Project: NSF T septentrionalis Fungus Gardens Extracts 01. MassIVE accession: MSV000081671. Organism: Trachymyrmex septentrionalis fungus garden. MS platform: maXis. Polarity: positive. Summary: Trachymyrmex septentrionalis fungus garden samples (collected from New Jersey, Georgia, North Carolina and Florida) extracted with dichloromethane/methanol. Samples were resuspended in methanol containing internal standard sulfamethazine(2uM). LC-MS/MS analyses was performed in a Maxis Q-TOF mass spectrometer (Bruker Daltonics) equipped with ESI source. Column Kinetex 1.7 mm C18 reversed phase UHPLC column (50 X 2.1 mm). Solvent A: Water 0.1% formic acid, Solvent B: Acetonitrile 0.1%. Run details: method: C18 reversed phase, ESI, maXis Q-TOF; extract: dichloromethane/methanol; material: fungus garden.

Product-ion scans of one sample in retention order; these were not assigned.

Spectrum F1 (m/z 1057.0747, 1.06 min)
943.9893 : 100% / 944.9852 : 34% / 578.5718 : 21% / 921.9982 : 18% / 1013.9069 : 16% / 529.4951 : 16% / 721.4699 : 15% / 511.8906 : 13% / 800.8388 : 13% / 770.7971 : 12% / 498.4871 : 12% / 720.9366 : 11% / 750.0356 : 11% / 728.7064 : 11% / 651.0755 : 11% / 946.0404 : 11% / 942.9538 : 9% / 966.3568 : 9%

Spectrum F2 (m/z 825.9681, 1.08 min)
825.9667 : 100% / 823.0223 : 12% / 607.8814 : 11% / 562.5565 : 11% / 508.8780 : 11% / 474.9059 : 11% / 651.9778 : 11% / 613.0503 : 10% / 610.0753 : 10% / 556.8537 : 9% / 521.5530 : 9% / 182.9994 : 9% / 503.0200 : 9% / 745.9388 : 9% / 573.9821 : 9% / 456.9984 : 8% / 628.0942 : 8% / 695.1033 : 8%

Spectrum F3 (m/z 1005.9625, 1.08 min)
1005.9635 : 100% / 943.9945 : 90% / 944.9932 : 25% / 571.3080 : 19% / 704.1813 : 18% / 728.3463 : 18% / 440.9706 : 18% / 276.0952 : 17% / 816.9913 : 17% / 278.2387 : 16% / 637.6414 : 15% / 775.3924 : 14% / 803.5420 : 13% / 665.1038 : 13% / 455.1826 : 12% / 820.8657 : 12% / 922.0208 : 12% / 588.8620 : 12%

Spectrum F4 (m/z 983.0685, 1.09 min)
922.0128 : 100% / 923.0037 : 13% / 923.0984 : 12% / 683.9454 : 10% / 634.9114 : 10% / 720.7390 : 9% / 944.0242 : 9% / 613.8366 : 9% / 461.6988 : 8% / 717.3896 : 8% / 817.7919 : 8% / 399.0998 : 7% / 712.4326 : 7% / 829.9821 : 7% / 796.6677 : 7% / 675.9973 : 7% / 652.8499 : 7% / 646.2390 : 7%

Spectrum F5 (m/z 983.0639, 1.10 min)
922.0059 : 100% / 922.9981 : 28% / 943.9918 : 23% / 692.2390 : 18% / 596.9985 : 14% / 686.0349 : 13% / 923.9895 : 12% / 426.4552 : 11% / 718.4985 : 10% / 801.8635 : 10% / 540.8990 : 10% / 766.0714 : 10% / 814.7645 : 9% / 597.0422 : 9% / 945.0319 : 9% / 660.9439 : 9% / 554.7565 : 8% / 576.8785 : 8%

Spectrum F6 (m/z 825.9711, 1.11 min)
825.9663 : 100% / 822.0128 : 11% / 823.0150 : 9% / 468.0385 : 8% / 611.0128 : 7% / 444.0581 : 6% / 498.9170 : 6% / 432.9220 : 6% / 807.2527 : 6% / 536.9515 : 5% / 698.9035 : 5% / 596.8323 : 5% / 600.2162 : 5% / 706.9855 : 5% / 515.9639 : 5% / 519.5612 : 5% / 605.2888 : 5% / 729.4150 : 5%

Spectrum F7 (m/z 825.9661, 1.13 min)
825.9702 : 100% / 822.0018 : 8% / 574.9589 : 8% / 324.0855 : 7% / 488.3669 : 7% / 636.7830 : 7% / 703.9916 : 7% / 777.1174 : 7% / 634.0322 : 7% / 445.9010 : 6% / 363.0011 : 5% / 523.9136 : 5% / 554.8759 : 5% / 694.8647 : 5% / 557.9295 : 5% / 724.8719 : 5% / 581.9317 : 5% / 693.9405 : 4%

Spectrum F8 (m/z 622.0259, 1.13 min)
622.0281 : 100% / 540.0081 : 33% / 399.0978 : 23% / 479.0009 : 17% / 327.2033 : 16% / 292.9197 : 16% / 467.0964 : 16% / 250.0816 : 14% / 544.9977 : 13% / 453.0510 : 11% / 477.9815 : 11% / 296.1673 : 11% / 380.8765 : 11% / 541.0187 : 10% / 404.0134 : 10% / 432.8442 : 9% / 451.8130 : 9% / 476.0378 : 9%

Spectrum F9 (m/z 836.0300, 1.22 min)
807.9912 : 100% / 836.0296 : 47% / 809.0096 : 31% / 638.8909 : 21% / 503.1826 : 17% / 349.0182 : 16% / 644.9672 : 16% / 593.9573 : 16% / 429.0708 : 14% / 477.9463 : 14% / 675.9899 : 14% / 355.0654 : 13% / 556.7939 : 13% / 589.0809 : 13% / 686.7975 : 12% / 594.1454 : 12% / 540.9492 : 12% / 527.1045 : 11%

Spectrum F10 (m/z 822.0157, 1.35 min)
822.0148 : 100% / 558.2288 : 57% / 330.9478 : 42% / 511.9404 : 42% / 678.2293 : 34% / 597.0092 : 34% / 624.6006 : 31% / 332.2177 : 29% / 370.8610 : 29% / 573.7980 : 28% / 628.0693 : 24% / 417.1526 : 23% / 599.8825 : 23% / 629.9107 : 22% / 694.0711 : 22% / 761.2356 : 22% / 571.0188 : 20% / 691.0140 : 20%

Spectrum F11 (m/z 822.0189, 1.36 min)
822.0156 : 100% / 614.4819 : 28% / 534.9754 : 25% / 452.2061 : 24% / 560.8024 : 20% / 547.8766 : 20% / 312.9168 : 19% / 689.0479 : 18% / 502.2538 : 17% / 608.7842 : 16% / 782.2995 : 15% / 604.6143 : 15% / 672.5868 : 12% / 693.9479 : 12% / 727.0516 : 12% / 544.8153 : 11% / 706.5433 : 11% / 660.1234 : 9%

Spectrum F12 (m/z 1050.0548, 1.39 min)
922.0148 : 100% / 1005.9584 : 39% / 484.9290 : 27% / 785.0947 : 25% / 895.0845 : 24% / 1048.0217 : 23% / 995.9207 : 22% / 943.9717 : 22% / 813.1866 : 21% / 876.4817 : 19% / 773.0952 : 19% / 817.9442 : 18% / 826.8165 : 18% / 682.6241 : 18% / 1006.9753 : 18% / 617.6478 : 17% / 630.0725 : 16% / 742.1494 : 16%

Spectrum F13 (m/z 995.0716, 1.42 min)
922.0074 : 100% / 923.0236 : 51% / 712.7481 : 20% / 181.0570 : 18% / 924.0135 : 17% / 388.8442 : 16% / 850.9188 : 16% / 423.9334 : 16% / 796.7169 : 15% / 606.7748 : 14% / 728.3521 : 14% / 716.9487 : 14% / 637.6829 : 13% / 779.8935 : 13% / 716.7738 : 11% / 646.9507 : 11% / 628.8862 : 11% / 878.0065 : 11%

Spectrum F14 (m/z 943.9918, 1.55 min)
943.9874 : 100% / 498.4934 : 9% / 607.0173 : 6% / 424.4705 : 5% / 489.4810 : 5% / 663.0225 : 4% / 701.7742 : 4% / 686.4132 : 4% / 660.2381 : 4% / 424.9694 : 4% / 716.0422 : 4% / 611.1588 : 4% / 663.9263 : 3% / 784.7947 : 3% / 565.0971 : 3% / 857.4137 : 3% / 743.2171 : 3% / 757.1635 : 2%

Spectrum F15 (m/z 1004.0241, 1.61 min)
944.0044 : 100% / 945.0080 : 35% / 409.0577 : 20% / 415.0142 : 20% / 288.9186 : 19% / 460.0952 : 19% / 414.9459 : 19% / 716.5994 : 18% / 692.9359 : 18% / 623.2933 : 18% / 424.9659 : 17% / 563.9874 : 17% / 568.9637 : 16% / 764.7481 : 15% / 625.0865 : 14% / 445.0823 : 14% / 780.5870 : 13% / 678.9896 : 13%

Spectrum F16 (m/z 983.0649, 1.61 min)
922.0196 : 100% / 923.0155 : 25% / 671.2545 : 23% / 389.4739 : 18% / 447.8919 : 17% / 718.0123 : 16% / 434.9335 : 15% / 442.8809 : 14% / 767.6618 : 14% / 648.8165 : 14% / 249.1294 : 13% / 475.9463 : 13% / 679.9117 : 13% / 784.5986 : 13% / 768.7112 : 12% / 323.9899 : 12% / 667.8526 : 12% / 207.1022 : 11%

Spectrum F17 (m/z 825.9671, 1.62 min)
825.9645 : 100% / 541.9365 : 11% / 312.0959 : 11% / 219.1160 : 11% / 292.2093 : 11% / 578.9827 : 10% / 789.9973 : 10% / 822.0289 : 9% / 822.9987 : 8% / 737.2383 : 7% / 605.9911 : 7% / 516.0469 : 7% / 726.9125 : 6% / 644.0874 : 6% / 482.0872 : 6% / 592.0675 : 6% / 520.0582 : 6% / 724.1530 : 5%

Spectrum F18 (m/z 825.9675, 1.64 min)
825.9655 : 100% / 497.5173 : 12% / 765.2328 : 11% / 282.9150 : 11% / 513.9663 : 11% / 426.8063 : 9% / 256.0934 : 9% / 258.0934 : 9% / 403.0986 : 8% / 710.1285 : 8% / 540.7816 : 8% / 824.0086 : 8% / 537.5211 : 7% / 349.0660 : 7% / 324.0504 : 7% / 572.1909 : 6% / 588.8304 : 6% / 491.0230 : 6%

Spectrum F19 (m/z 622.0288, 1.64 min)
622.0273 : 100% / 540.0044 : 21% / 443.0526 : 11% / 426.8612 : 10% / 339.9267 : 10% / 449.6873 : 9% / 199.1116 : 9% / 396.9898 : 9% / 323.9897 : 8% / 524.9088 : 8% / 490.9446 : 8% / 563.2571 : 7% / 477.0269 : 7% / 444.0245 : 7% / 415.9705 : 7% / 299.9757 : 7% / 362.9063 : 6% / 424.0335 : 6%

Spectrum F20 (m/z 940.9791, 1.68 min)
451.5105 : 100% / 387.0579 : 82% / 702.5137 : 78% / 922.0359 : 72% / 306.0902 : 70% / 507.4965 : 68% / 369.0919 : 67% / 404.0893 : 66% / 592.8861 : 59% / 681.1499 : 59% / 815.9637 : 55% / 568.1193 : 54% / 442.4974 : 53% / 740.8961 : 52% / 255.0256 : 47% / 881.9868 : 47% / 902.0566 : 45% / 577.0092 : 45%

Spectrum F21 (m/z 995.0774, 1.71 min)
922.0070 : 100% / 704.3738 : 26% / 923.0041 : 21% / 685.0992 : 19% / 922.0867 : 17% / 701.7557 : 16% / 899.0249 : 15% / 922.6970 : 15% / 728.9388 : 15% / 767.9716 : 15% / 568.8355 : 15% / 620.6323 : 14% / 681.8766 : 13% / 628.8437 : 13% / 784.7354 : 13% / 551.9020 : 12% / 699.0441 : 12% / 720.3351 : 12%

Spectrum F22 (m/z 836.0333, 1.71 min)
807.9937 : 100% / 836.0295 : 45% / 648.9427 : 13% / 609.4824 : 12% / 476.9399 : 12% / 632.8045 : 11% / 759.3721 : 11% / 620.2710 : 11% / 583.4273 : 11% / 305.0482 : 11% / 323.2000 : 11% / 483.1240 : 11% / 514.9218 : 11% / 809.0020 : 10% / 730.8008 : 10% / 740.8141 : 9% / 810.0276 : 9% / 411.4637 : 9%

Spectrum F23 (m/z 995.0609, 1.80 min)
922.0150 : 100% / 923.0339 : 35% / 612.2186 : 15% / 745.9440 : 14% / 836.2367 : 12% / 706.8442 : 12% / 633.8202 : 12% / 746.7656 : 11% / 682.7285 : 10% / 556.1207 : 10% / 532.9484 : 10% / 889.2847 : 10% / 649.0136 : 10% / 227.0829 : 9% / 459.0682 : 9% / 799.6423 : 9% / 620.0551 : 9% / 335.0846 : 8%

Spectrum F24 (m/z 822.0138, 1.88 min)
822.0142 : 100% / 442.9044 : 30% / 470.1494 : 27% / 752.1521 : 26% / 480.9948 : 24% / 598.7725 : 23% / 422.9232 : 21% / 470.0263 : 21% / 258.9962 : 20% / 479.8880 : 18% / 596.8912 : 17% / 572.8962 : 17% / 607.0989 : 16% / 380.9002 : 16% / 667.0222 : 15% / 690.9382 : 15% / 186.0467 : 15% / 492.9645 : 15%

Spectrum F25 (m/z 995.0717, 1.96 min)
922.0143 : 100% / 923.0466 : 23% / 399.9509 : 20% / 789.9916 : 19% / 765.9805 : 19% / 551.9889 : 18% / 672.1624 : 15% / 706.6747 : 13% / 642.8839 : 13% / 681.1425 : 13% / 899.1446 : 12% / 745.1332 : 12% / 580.6069 : 12% / 677.2504 : 11% / 959.9507 : 11% / 904.9371 : 10% / 717.9280 : 10% / 840.8714 : 9%

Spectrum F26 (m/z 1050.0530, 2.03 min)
922.0090 : 100% / 1048.0093 : 43% / 923.0223 : 32% / 1006.9603 : 21% / 802.9219 : 20% / 481.8767 : 19% / 1013.9347 : 18% / 1005.9656 : 18% / 481.4137 : 15% / 361.0005 : 15% / 317.0997 : 14% / 567.9269 : 13% / 938.7347 : 13% / 738.8405 : 13% / 193.0418 : 13% / 704.8306 : 13% / 1029.9343 : 13% / 908.7444 : 12%

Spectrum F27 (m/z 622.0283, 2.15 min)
622.0373 : 100% / 540.0076 : 45% / 227.9269 : 16% / 337.8687 : 14% / 477.9915 : 14% / 412.1766 : 13% / 246.8724 : 13% / 466.8359 : 13% / 542.0105 : 13% / 247.1263 : 12% / 440.0828 : 12% / 339.1276 : 11% / 558.0092 : 11% / 283.1247 : 11% / 441.1229 : 10% / 572.2578 : 10% / 512.9969 : 9% / 317.9800 : 9%

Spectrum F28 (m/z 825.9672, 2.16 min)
825.9752 : 100% / 689.9948 : 10% / 347.1727 : 9% / 443.1072 : 8% / 694.0208 : 8% / 642.7727 : 7% / 264.9878 : 7% / 749.2833 : 7% / 610.8231 : 6% / 566.8876 : 6% / 638.8708 : 6% / 502.8988 : 6% / 822.0099 : 6% / 525.9083 : 6% / 754.4718 : 6% / 823.0089 : 6% / 519.0904 : 5% / 471.4593 : 5%

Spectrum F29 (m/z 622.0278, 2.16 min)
622.0284 : 100% / 540.0092 : 22% / 558.0391 : 14% / 310.9975 : 13% / 466.0398 : 11% / 336.9328 : 11% / 540.1224 : 10% / 321.9541 : 10% / 379.9722 : 10% / 387.9065 : 10% / 348.3118 : 9% / 318.8032 : 9% / 489.9630 : 8% / 538.0192 : 8% / 588.4006 : 8% / 265.1526 : 7% / 293.1824 : 7% / 497.1233 : 7%

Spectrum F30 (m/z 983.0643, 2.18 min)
922.0142 : 100% / 943.9875 : 42% / 944.9930 : 24% / 432.4334 : 22% / 249.0729 : 19% / 607.8959 : 19% / 509.1392 : 17% / 775.6859 : 16% / 478.5264 : 16% / 779.1831 : 16% / 283.1142 : 15% / 812.8610 : 14% / 708.3281 : 14% / 512.4944 : 14% / 559.0905 : 14% / 427.1833 : 13% / 738.4009 : 13% / 574.0385 : 12%

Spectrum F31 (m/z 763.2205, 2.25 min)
763.2155 : 100% / 623.6789 : 24% / 504.8368 : 20% / 482.1567 : 18% / 593.2305 : 18% / 647.1259 : 18% / 465.8836 : 15% / 596.8519 : 15% / 532.5903 : 14% / 620.0386 : 14% / 476.8393 : 14% / 743.2321 : 14% / 505.9532 : 13% / 544.0189 : 13% / 642.9222 : 13% / 368.1440 : 12% / 467.0079 : 12% / 524.7184 : 12%

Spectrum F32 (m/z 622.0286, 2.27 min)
622.0290 : 100% / 478.9960 : 13% / 330.0001 : 12% / 475.4973 : 10% / 442.0183 : 10% / 274.1332 : 10% / 568.8331 : 9% / 191.9508 : 9% / 347.3040 : 9% / 471.0813 : 9% / 341.9540 : 8% / 382.0778 : 8% / 443.9301 : 8% / 302.2441 : 7% / 550.0985 : 7% / 459.9160 : 7% / 494.0381 : 7% / 606.3566 : 7%

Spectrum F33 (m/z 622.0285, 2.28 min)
622.0314 : 100% / 540.0034 : 28% / 435.9519 : 13% / 366.9499 : 12% / 563.6970 : 11% / 454.8210 : 11% / 415.9784 : 11% / 444.1781 : 9% / 557.1768 : 8% / 332.9026 : 8% / 271.9881 : 8% / 379.0993 : 8% / 450.6667 : 8% / 468.0604 : 8% / 333.2817 : 7% / 448.1883 : 7% / 539.2534 : 7% / 478.9914 : 7%

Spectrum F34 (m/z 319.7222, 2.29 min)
274.1275 : 100% / 256.1203 : 51% / 228.1227 : 39% / 246.1307 : 36% / 257.1179 : 14% / 275.1323 : 13% / 303.2602 : 12% / 304.1270 : 11% / 303.1392 : 10% / 259.2372 : 9% / 234.0772 : 9% / 277.0896 : 9% / 302.2444 : 8% / 201.1232 : 8% / 292.1429 : 8% / 268.8880 : 7% / 247.9589 : 7% / 272.8894 : 7%

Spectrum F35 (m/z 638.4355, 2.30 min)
347.3057 : 100% / 348.3051 : 66% / 256.1166 : 29% / 274.1273 : 26% / 302.2493 : 25% / 292.1411 : 20% / 303.2457 : 17% / 620.4095 : 17% / 384.1732 : 14% / 624.2116 : 14% / 620.5541 : 13% / 185.1645 : 13% / 442.9861 : 13% / 558.0674 : 12% / 246.1400 : 11% / 533.2109 : 11% / 357.0603 : 11% / 414.0466 : 10%

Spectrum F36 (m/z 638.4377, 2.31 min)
347.3051 : 100% / 302.2466 : 31% / 274.1301 : 24% / 348.3107 : 17% / 292.1475 : 14% / 275.1293 : 10% / 603.4183 : 9% / 557.2578 : 8% / 186.1681 : 8% / 602.4333 : 8% / 580.8167 : 7% / 493.8935 : 7% / 369.0155 : 6% / 303.2626 : 6% / 434.1868 : 6% / 602.2518 : 6% / 488.9555 : 6% / 282.1036 : 6%

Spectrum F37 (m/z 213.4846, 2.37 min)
183.1173 : 100% / 182.1167 : 80% / 195.0510 : 76% / 184.0683 : 74% / 196.0929 : 64% / 211.1210 : 63% / 199.1498 : 62% / 186.1083 : 60% / 194.1193 : 57%

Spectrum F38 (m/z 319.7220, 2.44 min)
274.1272 : 100% / 256.1184 : 100% / 246.1353 : 47% / 228.1230 : 44% / 302.2498 : 41% / 275.1294 : 32% / 257.1212 : 24% / 303.2451 : 20% / 293.1435 : 11% / 210.1133 : 9% / 301.7068 : 8% / 193.0780 : 8% / 268.8826 : 8% / 230.1342 : 8% / 247.0676 : 8% / 267.2014 : 7% / 229.1258 : 7% / 286.1642 : 7%

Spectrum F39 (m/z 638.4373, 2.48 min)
347.3041 : 100% / 302.2518 : 33% / 274.1295 : 23% / 303.2606 : 12% / 638.4343 : 12% / 348.3078 : 11% / 292.1381 : 9% / 349.3134 : 8% / 275.1340 : 7% / 602.4145 : 7% / 246.1209 : 6% / 246.1397 : 6% / 331.0826 : 6% / 211.1120 : 5% / 500.0663 : 5% / 214.1347 : 5% / 232.2042 : 5% / 451.0045 : 5%

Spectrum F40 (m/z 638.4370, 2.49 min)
347.3048 : 100% / 274.1279 : 46% / 302.2462 : 44% / 348.3089 : 20% / 256.1187 : 16% / 303.2549 : 10% / 246.1360 : 9% / 620.4310 : 8% / 185.1588 : 8% / 275.1317 : 8% / 292.1376 : 7% / 638.4362 : 6% / 349.3125 : 6% / 419.0746 : 6% / 273.1293 : 5% / 427.0794 : 5% / 301.0743 : 5% / 293.1402 : 5%

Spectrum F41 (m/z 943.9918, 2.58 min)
943.9899 : 100% / 611.5247 : 11% / 442.4874 : 10% / 717.9539 : 9% / 858.0474 : 9% / 804.9616 : 9% / 619.0542 : 8% / 707.4774 : 8% / 726.6031 : 8% / 453.4910 : 7% / 491.1259 : 7% / 422.1698 : 7% / 603.5294 : 7% / 741.3284 : 7% / 807.9355 : 6% / 795.5089 : 6% / 516.9333 : 6% / 667.0179 : 6%

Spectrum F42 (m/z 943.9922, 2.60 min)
943.9995 : 100% / 370.9890 : 10% / 323.0583 : 10% / 600.5468 : 9% / 617.4072 : 9% / 754.5924 : 9% / 698.5946 : 9% / 827.3585 : 9% / 871.9778 : 9% / 902.0072 : 9% / 438.5168 : 8% / 732.2025 : 8% / 424.4665 : 8% / 664.0060 : 8% / 675.0040 : 8% / 687.0020 : 8% / 786.9836 : 7% / 638.1061 : 7%

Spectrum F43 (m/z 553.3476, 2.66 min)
378.2261 : 100% / 396.2414 : 24% / 216.0865 : 12% / 380.2377 : 12% / 255.9185 : 10% / 385.0273 : 10% / 502.9730 : 9% / 263.9666 : 9% / 498.4708 : 9% / 284.1752 : 9% / 266.9724 : 8% / 229.1568 : 8% / 354.2250 : 8% / 399.2664 : 8% / 360.2162 : 7% / 379.2675 : 7% / 436.9702 : 7% / 382.8637 : 7%

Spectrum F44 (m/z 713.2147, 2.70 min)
347.3033 : 100% / 302.2450 : 44% / 252.1826 : 17% / 303.2485 : 17% / 381.0549 : 16% / 253.7161 : 13% / 183.0697 : 12% / 348.3098 : 12% / 425.9236 : 11% / 516.9491 : 11% / 469.9481 : 11% / 602.2420 : 10% / 461.1911 : 10% / 513.5685 : 10% / 564.0885 : 10% / 199.1485 : 9% / 503.2152 : 9% / 253.2227 : 9%

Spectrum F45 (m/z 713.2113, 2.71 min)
347.3073 : 100% / 302.2473 : 44% / 348.3135 : 27% / 557.6229 : 16% / 527.9101 : 13% / 697.3007 : 13% / 253.2266 : 13% / 456.0581 : 12% / 258.8887 : 12% / 503.0504 : 11% / 440.8989 : 11% / 253.7141 : 11% / 582.9023 : 11% / 379.9497 : 11% / 593.0750 : 10% / 530.1601 : 10% / 594.9382 : 10% / 336.1481 : 10%

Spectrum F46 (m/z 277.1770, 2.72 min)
202.1503 : 100% / 199.1465 : 72% / 268.1754 : 41% / 246.1868 : 39% / 209.0725 : 36% / 178.9120 : 28% / 259.1108 : 26% / 200.1559 : 23% / 204.0462 : 21% / 228.1785 : 21% / 218.1606 : 17%

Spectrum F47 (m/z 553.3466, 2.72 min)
378.2286 : 100% / 216.0841 : 26% / 379.2334 : 25% / 324.1131 : 24% / 412.0550 : 21% / 207.1353 : 20% / 216.1511 : 17% / 201.0905 : 16% / 198.1113 : 16% / 454.9054 : 16% / 199.1017 : 15% / 272.0580 : 15% / 251.0596 : 15% / 553.3460 : 15% / 240.1031 : 15% / 360.2142 : 15% / 396.2497 : 15% / 334.9533 : 14%

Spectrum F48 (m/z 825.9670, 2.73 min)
825.9715 : 100% / 482.0367 : 20% / 581.1689 : 16% / 731.2432 : 15% / 625.1236 : 15% / 554.5621 : 15% / 362.1114 : 13% / 823.0137 : 13% / 533.1370 : 12% / 642.9636 : 11% / 661.6063 : 11% / 784.3013 : 11% / 528.4119 : 10% / 599.1704 : 10% / 564.0652 : 10% / 425.1632 : 10% / 703.0096 : 10% / 716.5706 : 10%

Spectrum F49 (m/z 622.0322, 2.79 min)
622.0307 : 100% / 539.9925 : 14% / 351.0522 : 12% / 539.0438 : 11% / 620.1940 : 10% / 540.0250 : 10% / 310.1702 : 9% / 310.7079 : 9% / 383.0847 : 9% / 304.1251 : 9% / 226.0014 : 8% / 266.9451 : 8% / 418.9745 : 8% / 378.0753 : 8% / 404.9763 : 8% / 527.1973 : 8% / 233.0720 : 7% / 486.1220 : 7%

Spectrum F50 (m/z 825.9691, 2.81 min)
825.9745 : 100% / 632.4922 : 14% / 408.1478 : 14% / 563.9153 : 13% / 645.3049 : 13% / 680.0898 : 13% / 509.9832 : 13% / 576.1707 : 12% / 631.6006 : 11% / 634.6362 : 11% / 822.0031 : 11% / 432.4310 : 11% / 256.0323 : 10% / 350.1224 : 10% / 253.2080 : 10% / 664.6559 : 9% / 823.0214 : 9% / 511.0482 : 9%

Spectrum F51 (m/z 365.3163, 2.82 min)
320.2670 : 100% / 365.3170 : 36% / 232.0965 : 26% / 295.0808 : 25% / 226.1257 : 24% / 249.1400 : 24% / 240.9431 : 23% / 211.0897 : 23% / 302.2508 : 23% / 274.9690 : 21% / 309.0686 : 21% / 338.2370 : 21% / 363.2941 : 20% / 351.1164 : 19% / 239.1164 : 19% / 319.2503 : 19% / 229.0673 : 18% / 286.0511 : 17%

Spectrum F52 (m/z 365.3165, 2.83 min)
320.2566 : 100% / 188.1497 : 52% / 321.2622 : 46% / 338.2321 : 43% / 324.1823 : 43% / 331.1302 : 42% / 202.1397 : 41% / 261.8243 : 38% / 323.2044 : 36% / 330.9316 : 36% / 210.0988 : 34% / 283.1263 : 33% / 288.0127 : 33% / 309.1206 : 32% / 302.2430 : 31% / 201.0165 : 29% / 337.2032 : 29% / 215.1181 : 23%

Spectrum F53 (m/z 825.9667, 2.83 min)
825.9684 : 100% / 307.0009 : 18% / 637.2147 : 16% / 822.0405 : 16% / 395.1820 : 15% / 453.0762 : 15% / 351.0583 : 13% / 644.1602 : 13% / 591.1862 : 13% / 347.3038 : 12% / 725.2114 : 12% / 731.4304 : 12% / 693.9503 : 12% / 560.8096 : 11% / 630.0339 : 11% / 368.7383 : 11% / 641.1870 : 11% / 555.1830 : 11%

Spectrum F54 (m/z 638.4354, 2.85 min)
290.1279 : 100% / 347.3089 : 94% / 274.1299 : 71% / 302.2473 : 58% / 591.3685 : 51% / 636.4247 : 43% / 348.3087 : 40% / 246.1314 : 24% / 388.2824 : 21% / 517.9509 : 19% / 465.7364 : 19% / 398.0919 : 18% / 256.1226 : 18% / 448.9033 : 18% / 546.1969 : 17% / 291.1230 : 17% / 446.3582 : 17% / 273.1208 : 17%

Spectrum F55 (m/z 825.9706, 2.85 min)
825.9753 : 100% / 558.1002 : 15% / 517.9772 : 14% / 603.5875 : 12% / 295.1882 : 11% / 221.0977 : 11% / 709.2463 : 10% / 445.9013 : 10% / 628.2936 : 9% / 737.3491 : 9% / 713.9335 : 8% / 646.9942 : 8% / 227.1301 : 8% / 459.0816 : 8% / 630.0628 : 8% / 391.9477 : 8% / 786.2305 : 7% / 213.1238 : 7%

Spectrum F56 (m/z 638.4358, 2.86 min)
347.3027 : 100% / 290.1230 : 72% / 302.2503 : 27% / 292.1381 : 22% / 274.1300 : 19% / 618.4142 : 18% / 591.3529 : 15% / 348.3119 : 15% / 303.2490 : 14% / 435.5271 : 14% / 264.9878 : 13% / 331.2194 : 13% / 636.4197 : 13% / 169.0513 : 12% / 440.0961 : 12% / 490.2204 : 12% / 592.3537 : 12% / 246.1308 : 12%

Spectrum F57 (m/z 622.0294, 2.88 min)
622.0281 : 100% / 457.8855 : 16% / 389.9207 : 13% / 317.0468 : 13% / 197.0543 : 13% / 459.0813 : 13% / 275.1417 : 12% / 528.5169 : 11% / 290.1264 : 11% / 550.0058 : 10% / 385.1338 : 10% / 334.9519 : 10% / 477.9855 : 10% / 216.0794 : 10% / 329.9776 : 10% / 417.0990 : 10% / 546.8896 : 9% / 441.0902 : 9%

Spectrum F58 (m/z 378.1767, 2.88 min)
246.1354 : 100% / 247.1343 : 25% / 228.1232 : 21% / 210.9183 : 11% / 244.1264 : 10% / 315.0703 : 9% / 256.9414 : 8% / 335.0803 : 8% / 360.1964 : 8% / 290.1004 : 6% / 341.1083 : 6% / 240.0708 : 6% / 318.1626 : 6% / 356.1328 : 6% / 312.1157 : 6% / 227.0834 : 5% / 267.9119 : 5%

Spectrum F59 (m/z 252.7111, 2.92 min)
199.1462 : 100% / 171.1122 : 49% / 165.1516 : 45% / 185.1764 : 45% / 236.9410 : 45% / 164.9835 : 43% / 217.1574 : 42% / 220.1358 : 42% / 182.9623 : 41% / 238.1075 : 40% / 218.1833 : 39% / 249.2385 : 39% / 189.1627 : 36% / 234.1853 : 34% / 250.2190 : 34% / 187.1930 : 33% / 202.1618 : 33% / 186.1544 : 30%

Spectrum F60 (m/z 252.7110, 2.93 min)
199.1431 : 100% / 189.1614 : 66% / 176.1385 : 58% / 200.1417 : 47% / 242.1911 : 46% / 219.1817 : 45% / 201.1607 : 38% / 233.1766 : 34% / 178.1592 : 30% / 203.1813 : 29% / 249.0379 : 28% / 185.1587 : 27% / 186.1385 : 26% / 217.1599 : 26%

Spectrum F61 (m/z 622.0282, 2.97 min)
622.0278 : 100% / 540.0053 : 38% / 285.0648 : 26% / 619.3175 : 19% / 426.1681 : 18% / 277.0324 : 18% / 430.9104 : 17% / 280.9250 : 17% / 433.9034 : 17% / 245.0946 : 17% / 443.1794 : 16% / 237.0992 : 16% / 351.9625 : 16% / 421.8443 : 15% / 448.8858 : 15% / 438.7842 : 14% / 475.3433 : 14% / 212.1294 : 13%

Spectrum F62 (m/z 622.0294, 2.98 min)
622.0320 : 100% / 446.2816 : 16% / 472.1933 : 14% / 492.1244 : 11% / 441.2825 : 11% / 593.0624 : 11% / 334.8834 : 10% / 422.1705 : 10% / 452.2188 : 10% / 501.0888 : 10% / 599.2832 : 9% / 441.1081 : 9% / 589.2048 : 9% / 497.4454 : 9% / 583.2839 : 9% / 244.1291 : 9% / 466.9835 : 9% / 504.2420 : 9%

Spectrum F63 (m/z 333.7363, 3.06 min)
284.1464 : 100% / 302.2543 : 34% / 302.1614 : 31% / 274.1576 : 24% / 261.0994 : 24% / 325.2342 : 24% / 270.2034 : 23% / 215.1315 : 23% / 303.1660 : 20% / 292.9901 : 20% / 237.1292 : 20% / 252.7169 : 19% / 272.1482 : 19% / 193.1102 : 17% / 249.0814 : 16% / 188.0534 : 15% / 269.0529 : 15% / 183.0620 : 15%

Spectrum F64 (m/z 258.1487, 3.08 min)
213.0893 : 100% / 198.0636 : 15% / 214.0921 : 12% / 185.0980 : 11% / 169.0679 : 10% / 180.1002 : 8% / 195.0802 : 8% / 167.0790 : 7% / 199.1477 : 7% / 188.1400 : 6% / 170.0986 : 4% / 170.0706 : 3% / 238.9666 : 3% / 182.2366 : 3% / 240.0757 : 3%

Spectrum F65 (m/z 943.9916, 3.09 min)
943.9890 : 100% / 424.4753 : 16% / 484.6874 : 13% / 571.7384 : 10% / 667.6891 : 10% / 663.1862 : 10% / 348.1527 : 9% / 581.1097 : 8% / 527.1017 : 8% / 594.1671 : 8% / 656.2242 : 8% / 923.0183 : 8% / 395.9779 : 8% / 813.2823 : 8% / 734.9134 : 7% / 366.1240 : 7% / 417.0865 : 7% / 565.9725 : 7%

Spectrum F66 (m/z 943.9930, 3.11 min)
943.9952 : 100% / 480.4806 : 14% / 283.1506 : 11% / 345.9787 : 10% / 634.4856 : 9% / 424.4794 : 9% / 346.1202 : 9% / 406.7021 : 9% / 611.5635 : 9% / 391.0151 : 8% / 686.5613 : 8% / 536.8646 : 8% / 714.7278 : 8% / 798.1841 : 7% / 377.9640 : 7% / 811.6971 : 7% / 347.3067 : 6% / 901.9865 : 6%

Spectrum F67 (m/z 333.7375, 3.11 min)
302.1590 : 100% / 284.1474 : 48% / 274.1635 : 19% / 170.1153 : 16% / 256.1564 : 14% / 303.1649 : 10% / 303.2499 : 9% / 325.2356 : 9% / 238.1480 : 9% / 285.1540 : 9% / 258.1619 : 7% / 315.2099 : 7% / 257.1587 : 7% / 201.1326 : 7% / 178.1180 : 6% / 213.0487 : 6% / 317.1900 : 6% / 229.0791 : 6%

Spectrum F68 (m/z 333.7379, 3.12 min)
302.1608 : 100% / 284.1523 : 81% / 274.1649 : 54% / 256.1527 : 41% / 302.2474 : 34% / 303.1618 : 32% / 199.1485 : 16% / 315.7280 : 12% / 282.1445 : 10% / 325.2395 : 9% / 186.1691 : 8% / 226.9540 : 7% / 276.1708 : 7% / 277.1720 : 7% / 253.2067 : 7% / 324.7282 : 6% / 208.1003 : 6% / 240.1616 : 6%

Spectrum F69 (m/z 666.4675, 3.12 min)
347.3037 : 100% / 348.3056 : 38% / 302.1554 : 30% / 302.2487 : 25% / 320.1741 : 20% / 274.1639 : 18% / 275.1632 : 14% / 284.1510 : 10% / 349.3101 : 10% / 321.1746 : 6% / 303.2530 : 6% / 383.6888 : 6% / 546.7032 : 6% / 327.1116 : 6% / 467.1693 : 5% / 641.7625 : 5% / 500.6680 : 5% / 630.4858 : 5%

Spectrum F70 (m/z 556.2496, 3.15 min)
502.2123 : 100% / 281.1149 : 91% / 404.1831 : 52% / 389.1331 : 50% / 460.3621 : 35% / 473.2051 : 33% / 230.1382 : 33% / 472.2079 : 31% / 293.1531 : 30% / 295.1292 : 27% / 194.1181 : 26% / 231.1442 : 26% / 485.2107 : 26% / 459.3558 : 25% / 484.2080 : 22% / 319.1026 : 22% / 196.1320 : 21% / 443.1759 : 20%

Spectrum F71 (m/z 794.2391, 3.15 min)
333.7393 : 100% / 324.7291 : 95% / 302.1592 : 72% / 325.2343 : 37% / 302.2430 : 26% / 767.3834 : 21% / 460.1148 : 18% / 792.3171 : 17% / 573.1148 : 17% / 488.7684 : 17% / 333.2820 : 17% / 303.2477 : 16% / 334.7426 : 16% / 347.3070 : 16% / 585.5986 : 16% / 329.1480 : 15% / 502.0960 : 15% / 715.8301 : 15%

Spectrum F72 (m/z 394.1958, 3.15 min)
180.0630 : 100% / 281.1115 : 78% / 215.1407 : 27% / 181.0678 : 20% / 257.1555 : 17% / 332.1578 : 13% / 385.1887 : 11% / 378.1935 : 11% / 257.0836 : 10% / 323.2177 : 10% / 271.1731 : 10% / 367.2212 : 10% / 354.0715 : 9% / 237.0963 : 8% / 215.0917 : 8% / 286.9172 : 8% / 270.9740 : 8% / 377.1702 : 8%

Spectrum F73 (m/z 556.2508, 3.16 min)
281.1121 : 100% / 305.1524 : 64% / 335.1266 : 60% / 323.1583 : 56% / 194.1178 : 48% / 230.1394 : 46% / 502.2142 : 42% / 484.2063 : 35% / 277.1503 : 34% / 389.1300 : 31% / 404.1868 : 28% / 459.3557 : 27% / 180.0652 : 26% / 359.1209 : 25% / 390.1349 : 22% / 259.1430 : 21% / 472.2115 : 21% / 331.1008 : 20%

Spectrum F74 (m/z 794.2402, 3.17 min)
324.7323 : 100% / 333.7379 : 48% / 347.3040 : 36% / 325.2314 : 35% / 302.1564 : 23% / 571.1761 : 14% / 334.2378 : 13% / 617.0522 : 13% / 609.5622 : 10% / 504.4071 : 10% / 302.2478 : 10% / 748.9714 : 10% / 755.0634 : 9% / 527.1290 : 9% / 630.5240 : 9% / 749.8218 : 9% / 274.1571 : 8% / 508.2224 : 8%
